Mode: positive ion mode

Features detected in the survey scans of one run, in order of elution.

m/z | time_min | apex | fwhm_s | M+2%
642.614 | 17.52 | 4.5e1 | 5 | -
702.692 | 17.52 | 3.7e1 | 4 | -
637.651 | 17.52 | 3.2e1 | 4 | -
656.610 | 17.52 | 3.0e1 | 5 | -
525.526 | 17.52 | 2.7e1 | 12 | -
626.668 | 17.52 | 2.2e1 | 6 | -
171.148 | 17.52 | 1.2e1 | 4 | -
273.177 | 17.53 | 3.8e1 | 9 | -
673.642 | 17.53 | 2.8e1 | 5 | -
534.509 | 17.53 | 2.8e1 | 3 | -
523.512 | 17.53 | 2.3e1 | 3 | -
518.482 | 17.53 | 1.6e1 | 6 | -
513.427 | 17.53 | 1.1e1 | 4 | -
617.588 | 17.54 | 4.1e1 | 7 | -
672.644 | 17.54 | 3.8e1 | 6 | -
719.733 | 17.54 | 1.8e1 | 5 | -
776.787 | 17.54 | 1.5e1 | 5 | -
149.942 | 17.54 | 1.0e1 | 9 | -
577.553 | 17.55 | 4.3e1 | 19 | -
591.570 | 17.55 | 3.9e1 | 6 | -
549.530 | 17.55 | 3.4e1 | 9 | -
496.502 | 17.55 | 1.8e1 | 4 | -
658.620 | 17.56 | 4.6e1 | 6 | -
548.526 | 17.56 | 4.0e1 | 12 | -
649.654 | 17.56 | 3.6e1 | 5 | -
575.530 | 17.56 | 3.3e1 | 18 | -
589.557 | 17.56 | 3.2e1 | 8 | -
587.536 | 17.56 | 2.7e1 | 7 | -
585.511 | 17.56 | 2.3e1 | 6 | -
701.704 | 17.56 | 1.7e1 | 5 | -
498.520 | 17.56 | 1.7e1 | 4 | -
443.345 | 17.56 | 1.7e1 | 5 | -
259.161 | 17.56 | 1.5e1 | 4 | -
613.547 | 17.56 | 2.2e1 | 6 | -
754.703 | 17.56 | 1.7e1 | 4 | -
229.149 | 17.56 | 1.6e1 | 3 | -
102.088 | 17.56 | 1.5e1 | 4 | -
663.477 | 17.56 | 8.4e0 | 4 | -
607.591 | 17.57 | 4.3e1 | 4 | -
536.529 | 17.57 | 4.1e1 | 18 | -
601.557 | 17.57 | 2.8e1 | 9 | -
777.741 | 17.57 | 7.1e0 | 3 | -
656.627 | 17.58 | 3.4e1 | 11 | -
624.647 | 17.59 | 4.0e1 | 5 | -
124.090 | 17.59 | 1.5e1 | 8 | -
546.516 | 17.60 | 2.2e1 | 5 | -
505.453 | 17.60 | 1.7e1 | 3 | -
575.409 | 17.60 | 1.5e1 | 4 | -
595.596 | 17.61 | 4.4e1 | 6 | -
642.589 | 17.61 | 2.4e1 | 3 | -
487.377 | 17.61 | 1.8e1 | 6 | -
766.753 | 17.61 | 1.4e1 | 11 | -
157.090 | 17.61 | 9.4e0 | 8 | -
522.518 | 17.61 | 3.6e1 | 4 | -
730.705 | 17.61 | 2.7e1 | 5 | -
326.892 | 17.61 | 2.6e1 | 4 | -
527.544 | 17.61 | 1.2e1 | 4 | -
482.852 | 17.61 | 6.1e0 | 5 | -
413.280 | 17.62 | 2.7e1 | 3 | -
731.719 | 17.62 | 2.5e1 | 6 | -
406.339 | 17.62 | 1.8e1 | 8 | -
713.662 | 17.62 | 1.5e1 | 6 | -
573.512 | 17.63 | 2.6e1 | 4 | -
555.592 | 17.63 | 2.2e1 | 4 | -
616.584 | 17.64 | 4.5e1 | 11 | -
617.586 | 17.64 | 3.7e1 | 9 | -
658.638 | 17.64 | 3.5e1 | 5 | -
136.029 | 17.64 | 1.1e1 | 7 | -
666.815 | 17.65 | 2.9e1 | 7 | -
712.672 | 17.65 | 2.5e1 | 3 | -
870.795 | 17.65 | 2.2e1 | 7 | -
877.843 | 17.65 | 1.4e1 | 4 | -
770.863 | 17.66 | 4.6e1 | 4 | -
802.807 | 17.66 | 3.6e1 | 7 | -
689.683 | 17.66 | 2.4e1 | 4 | -
681.642 | 17.66 | 2.4e1 | 3 | -
741.896 | 17.66 | 2.2e1 | 4 | -
592.848 | 17.66 | 9.8e0 | 4 | -
720.706 | 17.67 | 3.4e1 | 5 | -
401.952 | 17.67 | 3.4e1 | 7 | -
627.564 | 17.67 | 3.3e1 | 5 | -
537.928 | 17.67 | 2.8e1 | 7 | -
586.539 | 17.67 | 2.5e1 | 3 | -
531.462 | 17.67 | 2.1e1 | 4 | -
545.496 | 17.67 | 1.7e1 | 5 | -
516.457 | 17.67 | 9.1e0 | 5 | -
540.561 | 17.67 | 3.6e1 | 2 | -
659.635 | 17.67 | 3.0e1 | 5 | -
102.100 | 17.67 | 1.7e1 | 6 | -
304.990 | 17.67 | 1.6e1 | 7 | -
704.692 | 17.68 | 4.3e1 | 3 | -
603.565 | 17.69 | 3.7e1 | 6 | -
524.523 | 17.69 | 3.4e1 | 6 | -
611.638 | 17.69 | 2.6e1 | 6 | -
657.609 | 17.69 | 2.6e1 | 11 | -
443.345 | 17.69 | 1.5e1 | 8 | -
755.673 | 17.69 | 1.4e1 | 4 | -
690.678 | 17.70 | 4.4e1 | 5 | -
579.578 | 17.70 | 4.2e1 | 9 | -
688.661 | 17.70 | 4.2e1 | 2 | -
605.576 | 17.70 | 4.1e1 | 8 | -
656.606 | 17.70 | 3.6e1 | 3 | -
601.539 | 17.70 | 3.1e1 | 3 | -
629.576 | 17.70 | 3.1e1 | 5 | -
466.448 | 17.70 | 1.3e1 | 6 | -
593.591 | 17.71 | 4.5e1 | 4 | -
633.605 | 17.71 | 4.5e1 | 4 | -
591.568 | 17.71 | 4.4e1 | 5 | -
129.995 | 17.71 | 3.4e1 | 17 | -
663.655 | 17.71 | 3.2e1 | 4 | -
547.497 | 17.71 | 2.8e1 | 8 | -
508.489 | 17.71 | 2.5e1 | 6 | -
611.529 | 17.71 | 2.5e1 | 3 | -
572.527 | 17.71 | 2.5e1 | 5 | -
496.495 | 17.71 | 2.0e1 | 4 | -
511.503 | 17.71 | 1.9e1 | 4 | -
644.615 | 17.72 | 4.5e1 | 4 | -
273.181 | 17.72 | 3.8e1 | 5 | -
559.504 | 17.72 | 3.0e1 | 6 | -
102.135 | 17.72 | 1.8e1 | 7 | -
484.495 | 17.72 | 1.4e1 | 3 | -
600.552 | 17.72 | 3.1e1 | 14 | -
533.491 | 17.72 | 2.4e1 | 6 | -
671.600 | 17.72 | 1.9e1 | 2 | -
197.990 | 17.72 | 1.4e1 | 4 | -
723.711 | 17.72 | 1.3e1 | 5 | -
644.605 | 17.73 | 4.4e1 | 5 | -
642.599 | 17.73 | 4.1e1 | 6 | -
512.527 | 17.73 | 2.8e1 | 4 | -
583.607 | 17.73 | 2.2e1 | 5 | -
581.584 | 17.74 | 4.4e1 | 4 | -
619.606 | 17.74 | 4.1e1 | 6 | -
589.555 | 17.74 | 4.1e1 | 10 | -
575.535 | 17.74 | 3.7e1 | 7 | -
574.536 | 17.74 | 3.2e1 | 4 | -
716.695 | 17.74 | 2.9e1 | 4 | -
677.664 | 17.74 | 2.8e1 | 3 | -
701.667 | 17.74 | 2.2e1 | 3 | -
449.386 | 17.74 | 1.1e1 | 5 | -
652.685 | 17.75 | 4.6e1 | 5 | -
617.579 | 17.75 | 4.1e1 | 5 | -
540.553 | 17.75 | 3.9e1 | 5 | -
549.529 | 17.75 | 3.2e1 | 7 | -
703.696 | 17.75 | 2.3e1 | 5 | -
545.484 | 17.75 | 2.2e1 | 6 | -
217.115 | 17.75 | 1.6e1 | 6 | -
720.725 | 17.76 | 4.3e1 | 5 | -
567.569 | 17.76 | 4.2e1 | 12 | -
547.507 | 17.76 | 3.8e1 | 6 | -
683.636 | 17.76 | 2.0e1 | 7 | -
124.092 | 17.76 | 1.3e1 | 3 | -
422.359 | 17.76 | 1.2e1 | 3 | -
631.598 | 17.77 | 4.5e1 | 3 | -
698.674 | 17.77 | 3.2e1 | 4 | -
625.650 | 17.77 | 2.7e1 | 4 | -
537.507 | 17.77 | 2.7e1 | 3 | -
546.513 | 17.77 | 2.5e1 | 4 | -
696.648 | 17.77 | 2.2e1 | 4 | -
102.128 | 17.77 | 1.7e1 | 4 | -
338.347 | 17.78 | 4.4e1 | 4 | -
577.557 | 17.78 | 4.4e1 | 3 | -
614.568 | 17.78 | 4.1e1 | 7 | -
615.571 | 17.78 | 3.8e1 | 6 | -
658.635 | 17.78 | 3.4e1 | 4 | -
700.666 | 17.78 | 2.8e1 | 6 | -
637.651 | 17.78 | 3.5e1 | 7 | -
597.614 | 17.78 | 3.1e1 | 2 | -
304.982 | 17.78 | 1.6e1 | 3 | -
623.631 | 17.79 | 3.6e1 | 6 | -
520.495 | 17.79 | 2.6e1 | 10 | -
179.003 | 17.83 | 3.7e1 | 3 | -
139.935 | 17.83 | 3.7e1 | 4 | -
516.756 | 17.83 | 3.2e1 | 5 | -
108.970 | 17.83 | 2.3e1 | 6 | -
196.003 | 17.84 | 2.3e1 | 3 | -
138.972 | 17.84 | 2.2e1 | 6 | -
479.719 | 17.84 | 1.8e1 | 4 | -
246.874 | 17.85 | 2.3e1 | 4 | -
158.007 | 17.85 | 2.2e1 | 3 | -
139.476 | 17.86 | 1.5e1 | 4 | -
117.942 | 17.86 | 1.1e1 | 4 | -
108.967 | 17.87 | 1.8e1 | 7 | -
112.965 | 17.88 | 3.7e1 | 3 | -
124.964 | 17.88 | 2.2e1 | 6 | -
211.897 | 17.88 | 1.4e1 | 4 | -
374.800 | 17.88 | 1.1e1 | 3 | -
133.937 | 17.88 | 4.4e1 | 3 | -
293.867 | 17.88 | 4.0e1 | 3 | -
377.797 | 17.89 | 1.7e1 | 3 | -
153.012 | 17.90 | 2.2e1 | 5 | -
392.792 | 17.90 | 1.2e1 | 3 | -
156.976 | 17.91 | 3.1e1 | 6 | -
129.955 | 17.91 | 2.3e1 | 4 | -
131.977 | 17.91 | 8.6e0 | 5 | -
256.898 | 17.92 | 2.8e1 | 8 | -
139.003 | 17.92 | 1.9e1 | 4 | -
566.724 | 17.92 | 1.5e1 | 4 | -
394.794 | 17.92 | 7.1e0 | 6 | -
115.972 | 17.93 | 3.7e1 | 5 | -
170.984 | 17.93 | 1.0e1 | 4 | -
114.976 | 17.94 | 4.3e1 | 8 | -
184.989 | 17.94 | 3.9e1 | 5 | -
262.871 | 17.94 | 3.3e1 | 6 | -
305.912 | 17.94 | 1.7e1 | 3 | -
110.965 | 17.94 | 1.0e1 | 4 | -
156.008 | 17.94 | 3.5e1 | 5 | -
144.988 | 17.94 | 2.8e1 | 5 | -
153.951 | 17.94 | 1.3e1 | 5 | -
638.646 | 17.94 | 9.1e0 | 5 | -
110.524 | 17.95 | 3.7e1 | 16 | -
163.997 | 17.95 | 2.3e1 | 6 | -
289.891 | 17.95 | 1.4e1 | 3 | -
299.916 | 17.96 | 3.7e1 | 7 | -
480.727 | 17.96 | 2.8e1 | 2 | -
361.811 | 17.96 | 1.8e1 | 4 | -
165.996 | 17.96 | 1.3e1 | 4 | -
512.834 | 17.97 | 3.8e1 | 6 | -
199.995 | 17.97 | 1.7e1 | 3 | -
112.966 | 17.98 | 4.2e1 | 4 | -
172.000 | 17.98 | 3.6e1 | 14 | -
156.977 | 17.98 | 3.1e1 | 4 | -
146.980 | 17.98 | 2.7e1 | 4 | -
117.941 | 17.98 | 2.2e1 | 7 | -
126.968 | 17.98 | 2.0e1 | 4 | -
362.807 | 17.98 | 1.0e1 | 6 | -
144.993 | 17.99 | 3.4e1 | 3 | -
242.895 | 17.99 | 3.1e1 | 5 | -
109.027 | 17.99 | 2.0e1 | 3 | -
597.663 | 17.99 | 2.0e1 | 8 | -
238.376 | 17.99 | 1.7e1 | 5 | -
451.803 | 17.99 | 1.6e1 | 5 | -
124.963 | 17.99 | 1.1e1 | 3 | -
380.814 | 17.99 | 8.1e0 | 3 | -
276.903 | 17.99 | 3.1e1 | 6 | -
289.886 | 17.99 | 1.2e1 | 5 | -
102.021 | 17.99 | 8.1e0 | 4 | -
413.766 | 17.99 | 6.1e0 | 3 | -
143.966 | 18.01 | 4.5e1 | 6 | -
112.962 | 18.01 | 4.1e1 | 6 | -
139.001 | 18.01 | 2.1e1 | 3 | -
109.023 | 18.01 | 1.7e1 | 8 | -
136.464 | 18.01 | 1.4e1 | 8 | -
176.985 | 18.01 | 1.4e1 | 4 | -
127.455 | 18.01 | 1.3e1 | 6 | -
113.029 | 18.01 | 7.1e0 | 4 | -
243.918 | 18.01 | 5.1e0 | 6 | -
332.812 | 18.02 | 8.9e0 | 4 | -
611.676 | 18.02 | 6.1e0 | 4 | -
169.984 | 18.03 | 3.9e1 | 5 | -
115.973 | 18.03 | 3.7e1 | 8 | -
318.949 | 18.03 | 9.1e0 | 4 | -
263.877 | 18.04 | 3.5e1 | 13 | -
480.727 | 18.04 | 2.8e1 | 4 | -
148.970 | 18.04 | 7.8e0 | 5 | -
477.760 | 18.04 | 6.4e0 | 3 | -
244.881 | 18.05 | 2.7e1 | 6 | -
126.972 | 18.05 | 1.8e1 | 7 | -
148.481 | 18.05 | 1.3e1 | 9 | -
219.934 | 18.05 | 7.1e0 | 7 | -
274.338 | 18.05 | 8.1e0 | 4 | -
102.015 | 18.05 | 6.5e0 | 5 | -
304.898 | 18.06 | 2.8e1 | 4 | -
131.980 | 18.06 | 1.5e1 | 13 | -
316.806 | 18.06 | 9.2e0 | 2 | -
248.873 | 18.07 | 1.4e1 | 4 | -
299.920 | 18.08 | 2.4e1 | 4 | -
294.864 | 18.08 | 1.1e1 | 6 | -
130.018 | 18.08 | 5.5e0 | 6 | -
112.966 | 18.09 | 4.2e1 | 8 | -
140.999 | 18.09 | 2.0e1 | 4 | -
365.803 | 18.09 | 1.1e1 | 7 | -
115.970 | 18.10 | 3.6e1 | 4 | -
270.902 | 18.10 | 1.5e1 | 8 | -
230.894 | 18.10 | 1.4e1 | 4 | -
449.809 | 18.10 | 9.0e0 | 4 | -
318.804 | 18.10 | 3.8e1 | 11 | -
184.992 | 18.10 | 2.9e1 | 6 | -
264.880 | 18.10 | 1.2e1 | 10 | -
454.775 | 18.10 | 7.4e0 | 3 | -
286.908 | 18.10 | 6.1e0 | 3 | -
303.894 | 18.11 | 4.1e1 | 12 | -
171.996 | 18.11 | 2.6e1 | 4 | -
304.903 | 18.11 | 2.4e1 | 4 | -
288.904 | 18.11 | 2.0e1 | 7 | -
153.947 | 18.11 | 1.1e1 | 5 | -
509.742 | 18.13 | 2.2e1 | 9 | -
262.872 | 18.13 | 1.5e1 | 6 | -
127.465 | 18.13 | 1.5e1 | 4 | -
410.793 | 18.14 | 1.7e1 | 5 | -
109.025 | 18.14 | 1.2e1 | 4 | -
143.969 | 18.16 | 4.6e1 | 9 | -
140.963 | 18.16 | 2.5e1 | 8 | -
100.015 | 18.16 | 6.1e0 | 11 | -
115.974 | 18.16 | 3.5e1 | 9 | -
110.525 | 18.16 | 1.3e1 | 4 | -
102.021 | 18.16 | 6.1e0 | 5 | -
141.002 | 18.17 | 1.3e1 | 7 | -
125.472 | 18.17 | 5.1e0 | 5 | -
111.025 | 18.19 | 3.7e1 | 6 | -
193.930 | 18.19 | 2.0e1 | 9 | -
176.979 | 18.19 | 5.6e0 | 4 | -
433.732 | 18.20 | 4.9e0 | 5 | -
414.770 | 18.21 | 1.3e1 | 6 | -
112.018 | 18.21 | 1.3e1 | 9 | -
117.935 | 18.21 | 9.1e0 | 4 | -
256.901 | 18.22 | 2.3e1 | 4 | -
184.992 | 18.22 | 1.9e1 | 6 | -
100.933 | 18.22 | 7.1e0 | 6 | -
217.868 | 18.23 | 1.5e1 | 5 | -
126.974 | 18.24 | 1.6e1 | 4 | -
144.991 | 18.24 | 1.3e1 | 5 | -
101.971 | 18.26 | 7.7e0 | 8 | -
480.723 | 18.27 | 1.3e1 | 4 | -
135.953 | 18.27 | 8.1e0 | 3 | -
102.957 | 18.27 | 6.1e0 | 6 | -
451.803 | 18.27 | 5.1e0 | 3 | -
125.973 | 18.27 | 8.1e0 | 7 | -
193.932 | 18.28 | 2.0e1 | 4 | -
305.910 | 18.28 | 1.3e1 | 4 | -
131.935 | 18.28 | 7.1e0 | 10 | -
112.960 | 18.29 | 1.5e1 | 6 | -
145.931 | 18.30 | 1.6e1 | 4 | -
117.940 | 18.31 | 1.9e1 | 4 | -
143.966 | 18.32 | 4.6e1 | 66 | -
135.949 | 18.32 | 1.4e1 | 8 | -
187.972 | 18.32 | 5.1e0 | 6 | -
159.978 | 18.33 | 4.1e1 | 5 | -
185.993 | 18.33 | 3.5e1 | 4 | -
102.951 | 18.33 | 6.1e0 | 3 | -
310.854 | 18.34 | 6.1e0 | 6 | -
117.946 | 18.35 | 2.0e1 | 4 | -
105.965 | 18.35 | 7.1e0 | 7 | -
108.963 | 18.35 | 6.1e0 | 8 | -
186.963 | 18.36 | 3.0e1 | 3 | -
140.963 | 18.37 | 1.1e1 | 4 | -
512.841 | 18.37 | 8.9e0 | 10 | -
256.895 | 18.40 | 1.4e1 | 4 | -
138.990 | 18.40 | 8.1e0 | 4 | -
248.887 | 18.41 | 5.1e0 | 5 | -
111.972 | 18.43 | 2.9e1 | 6 | -
185.991 | 18.43 | 2.6e1 | 5 | -
156.976 | 18.43 | 1.2e1 | 7 | -
145.939 | 18.43 | 2.9e1 | 5 | -
363.803 | 18.43 | 1.6e1 | 5 | -
303.899 | 18.43 | 1.5e1 | 4 | -
304.906 | 18.43 | 9.1e0 | 4 | -
480.722 | 18.43 | 6.1e0 | 5 | -
185.996 | 18.45 | 2.0e1 | 6 | -
275.907 | 18.45 | 1.1e1 | 5 | -
107.073 | 18.45 | 6.1e0 | 9 | -
111.976 | 18.48 | 2.0e1 | 5 | -
100.933 | 18.49 | 1.1e1 | 3 | -
107.956 | 18.50 | 7.1e0 | 4 | -
131.946 | 18.50 | 6.1e0 | 3 | -
111.029 | 18.51 | 7.1e0 | 4 | -
159.972 | 18.52 | 3.1e1 | 6 | -
111.979 | 18.54 | 1.9e1 | 4 | -
182.992 | 18.54 | 2.9e1 | 4 | -
102.019 | 18.54 | 4.6e0 | 4 | -
139.967 | 18.55 | 4.6e1 | 7 | -
118.948 | 18.56 | 4.4e1 | 15 | -
130.973 | 18.56 | 3.5e1 | 10 | -
139.024 | 18.56 | 7.1e0 | 4 | -
145.938 | 18.58 | 3.2e1 | 4 | -
102.097 | 18.58 | 1.7e1 | 19 | -
112.963 | 18.58 | 9.1e0 | 7 | -
259.881 | 18.58 | 9.1e0 | 7 | -
185.993 | 18.59 | 1.5e1 | 4 | -
146.946 | 18.60 | 1.3e1 | 4 | -
154.972 | 18.63 | 1.1e1 | 6 | -
159.977 | 18.64 | 2.6e1 | 12 | -
258.893 | 18.65 | 3.1e1 | 3 | -
156.021 | 18.65 | 7.1e0 | 3 | -
142.969 | 18.66 | 4.2e1 | 3 | -
139.971 | 18.67 | 4.1e1 | 16 | -
155.012 | 18.68 | 3.1e1 | 6 | -
160.992 | 18.68 | 1.5e1 | 5 | -
259.887 | 18.68 | 9.1e0 | 3 | -
131.935 | 18.68 | 8.1e0 | 5 | -
107.957 | 18.69 | 1.4e1 | 5 | -
107.074 | 18.71 | 7.5e0 | 6 | -
128.957 | 18.71 | 3.2e1 | 6 | -
100.934 | 18.71 | 1.7e1 | 10 | -
114.970 | 18.71 | 1.7e1 | 12 | -
163.942 | 18.71 | 8.1e0 | 3 | -
137.972 | 18.71 | 5.6e0 | 7 | -
142.966 | 18.72 | 3.5e1 | 4 | -
138.975 | 18.72 | 5.1e0 | 4 | -
287.894 | 18.73 | 8.1e0 | 5 | -
145.967 | 18.75 | 1.4e1 | 8 | -
100.940 | 18.76 | 1.6e1 | 4 | -
128.954 | 18.77 | 2.9e1 | 3 | -
246.866 | 18.77 | 2.3e1 | 3 | -
244.873 | 18.78 | 7.6e0 | 4 | -
107.952 | 18.78 | 7.1e0 | 3 | -
130.973 | 18.79 | 3.4e1 | 4 | -
135.953 | 18.79 | 3.1e1 | 6 | -
159.974 | 18.80 | 2.1e1 | 16 | -
163.944 | 18.80 | 1.3e1 | 3 | -
105.964 | 18.82 | 6.1e0 | 3 | -
